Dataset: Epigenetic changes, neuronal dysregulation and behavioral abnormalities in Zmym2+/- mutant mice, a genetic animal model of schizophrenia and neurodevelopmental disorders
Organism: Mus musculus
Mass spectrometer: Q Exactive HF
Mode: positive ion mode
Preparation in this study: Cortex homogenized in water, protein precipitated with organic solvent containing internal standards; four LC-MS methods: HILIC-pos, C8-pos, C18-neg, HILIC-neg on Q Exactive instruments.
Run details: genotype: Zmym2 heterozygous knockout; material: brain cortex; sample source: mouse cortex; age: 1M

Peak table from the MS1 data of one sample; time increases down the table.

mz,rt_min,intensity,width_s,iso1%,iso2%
100.076,2.98,2.2e6,1,-,-
100.076,2.99,2.3e6,1,-,-
198.186,3.00,2.2e6,3,-,-
221.121,3.02,1.8e6,3,-,-
202.108,3.03,2.8e5,4,-,-
74.097,3.04,3.3e5,8,-,-
100.076,3.05,2.4e6,2,-,-
198.186,3.05,2.3e6,2,-,-
437.374,3.05,1.4e6,12,29,-
237.170,3.05,1.3e6,7,-,-
196.170,3.06,1.4e6,6,14,-
113.035,3.06,4.0e5,3,-,-
196.170,3.08,1.4e6,1,-,-
237.170,3.08,1.4e6,2,-,-
100.076,3.08,2.5e6,4,-,-
198.186,3.08,2.3e6,1,-,-
114.067,3.08,7.8e5,9,-,-
166.098,3.08,7.6e5,4,-,-
782.650,3.08,3.3e5,12,53,-
74.097,3.09,3.0e5,3,-,-
221.121,3.10,2.9e6,2,-,-
202.108,3.10,3.7e5,4,-,-
196.170,3.11,1.3e6,4,-,-
113.035,3.12,1.3e6,3,-,-
179.128,3.12,1.1e6,3,-,-
166.098,3.13,7.5e5,1,-,-
195.088,3.13,5.0e5,7,-,-
113.035,3.15,1.8e6,2,-,-
74.097,3.15,3.4e5,7,-,-
237.170,3.16,1.3e6,1,-,-
202.108,3.17,3.8e5,6,-,-
198.186,3.17,2.2e6,3,1,-
196.170,3.17,1.3e6,2,-,-
125.071,3.19,9.9e5,14,-,-
728.604,3.19,1.1e6,12,-,-
245.077,3.19,9.8e5,5,-,-
166.098,3.22,8.2e5,31,-,-
729.607,3.22,5.4e5,11,-,-
299.233,3.22,4.4e5,14,-,-
100.076,3.22,2.6e6,4,6,-
196.170,3.23,1.4e6,2,-,-
114.067,3.23,8.1e5,17,-,-
103.075,3.23,3.8e5,19,7,-
198.186,3.23,2.4e6,3,1,-
179.128,3.23,1.9e6,7,-,-
245.077,3.23,1.1e6,4,-,-
202.108,3.23,3.7e5,7,-,-
100.076,3.24,2.6e6,4,-,-
221.121,3.29,2.3e6,2,-,-
179.128,3.30,1.7e6,7,-,-
196.155,3.30,4.1e5,18,-,-
74.097,3.30,3.1e5,2,-,-
221.121,3.30,2.2e6,5,-,-
223.154,3.30,7.8e5,9,-,-
245.077,3.31,1.3e6,3,-,-
74.097,3.33,3.2e5,1,-,-
245.077,3.36,1.3e6,6,10,1
195.088,3.36,5.4e5,42,-,-
74.097,3.37,3.3e5,2,-,-
100.076,3.37,2.7e6,1,-,-
798.645,3.37,3.0e5,16,-,-
130.087,3.37,2.7e5,15,-,-
497.133,3.40,3.8e5,10,20,-
318.135,3.41,9.6e5,11,13,-
363.193,3.41,2.9e5,9,19,-
100.076,3.43,2.4e6,3,-,-
196.170,3.43,1.2e6,6,-,-
100.076,3.47,2.4e6,3,-,-
123.092,3.47,6.1e5,36,-,-
198.186,3.48,2.2e6,5,-,-
74.097,3.49,3.0e5,9,-,-
125.071,3.49,1.1e6,26,-,-
100.076,3.50,2.6e6,2,-,-
266.104,3.50,5.9e5,11,10,-
246.114,3.50,3.8e5,10,11,-
114.067,3.51,7.7e5,5,-,-
224.158,3.53,4.1e5,19,-,-
196.170,3.56,1.2e6,4,-,-
192.069,3.57,3.7e5,9,-,-
100.076,3.58,2.1e6,2,-,-
114.067,3.59,6.9e5,2,-,-
250.988,3.59,4.4e5,28,-,-
74.097,3.60,2.8e5,28,-,-
123.092,3.62,6.2e5,2,-,-
192.069,3.62,3.4e5,4,-,-
114.067,3.62,7.1e5,4,-,-
198.186,3.63,2.1e6,4,-,-
196.170,3.63,1.2e6,2,-,-
258.226,3.63,3.8e5,14,-,-
100.076,3.63,2.4e6,2,-,-
89.060,3.63,4.0e5,18,-,-
173.098,3.63,3.2e5,16,-,-
147.102,3.64,3.1e5,18,9,-
86.060,3.65,3.1e5,24,-,-
196.170,3.67,1.1e6,3,-,-
100.076,3.68,2.4e6,3,-,-
257.223,3.69,2.5e6,13,-,-
159.052,3.69,1.0e6,7,-,-
113.035,3.69,8.7e5,7,-,-
100.076,3.69,2.4e6,2,-,-
